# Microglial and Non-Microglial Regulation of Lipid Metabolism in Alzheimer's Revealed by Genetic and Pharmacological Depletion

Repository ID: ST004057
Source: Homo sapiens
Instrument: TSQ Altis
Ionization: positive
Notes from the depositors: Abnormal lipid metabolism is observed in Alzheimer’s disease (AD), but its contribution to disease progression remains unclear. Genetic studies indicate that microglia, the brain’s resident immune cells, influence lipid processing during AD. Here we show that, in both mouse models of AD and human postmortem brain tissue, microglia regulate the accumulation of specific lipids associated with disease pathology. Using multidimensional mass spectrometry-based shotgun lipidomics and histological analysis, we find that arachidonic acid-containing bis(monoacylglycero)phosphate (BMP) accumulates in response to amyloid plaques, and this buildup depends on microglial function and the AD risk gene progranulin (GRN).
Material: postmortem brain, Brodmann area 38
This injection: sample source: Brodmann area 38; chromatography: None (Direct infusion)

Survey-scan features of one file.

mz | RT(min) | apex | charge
896.0 | 6.71 | 1.8e5 | -
999.5 | 6.72 | 2.3e5 | -
953.7 | 6.72 | 2.2e5 | -
608.6 | 6.72 | 2.1e5 | -
823.1 | 6.72 | 1.7e5 | -
976.7 | 6.73 | 2.6e5 | -
893.3 | 6.73 | 2.4e5 | -
986.1 | 6.73 | 2.2e5 | -
955.1 | 6.73 | 2.0e5 | -
919.8 | 6.75 | 2.6e5 | -
968.2 | 6.75 | 2.3e5 | -
925.7 | 6.75 | 2.1e5 | -
918.2 | 6.76 | 2.6e5 | -
938.4 | 6.76 | 2.6e5 | -
601.9 | 6.76 | 2.1e5 | -
935.9 | 6.77 | 1.8e5 | -
985.7 | 6.79 | 2.4e5 | -
868.8 | 6.79 | 2.4e5 | -
872.0 | 6.80 | 2.6e5 | -
643.7 | 6.80 | 2.3e5 | -
884.0 | 6.80 | 2.2e5 | -
963.3 | 6.80 | 2.0e5 | -
887.6 | 6.80 | 2.0e5 | -
992.9 | 6.81 | 2.6e5 | -
933.6 | 6.81 | 2.4e5 | -
904.2 | 6.81 | 2.1e5 | -
969.9 | 6.81 | 2.1e5 | -
829.8 | 6.83 | 2.5e5 | -
857.9 | 6.84 | 2.6e5 | -
966.2 | 6.84 | 2.3e5 | -
894.5 | 6.85 | 2.7e5 | -
997.0 | 6.85 | 1.6e5 | -
690.5 | 6.87 | 2.7e5 | -
975.0 | 6.87 | 2.4e5 | -
972.5 | 6.87 | 2.3e5 | -
889.9 | 6.87 | 2.3e5 | -
608.6 | 6.89 | 2.6e5 | -
668.8 | 6.91 | 2.6e5 | -
895.0 | 6.92 | 2.6e5 | -
903.3 | 6.95 | 1.8e5 | -
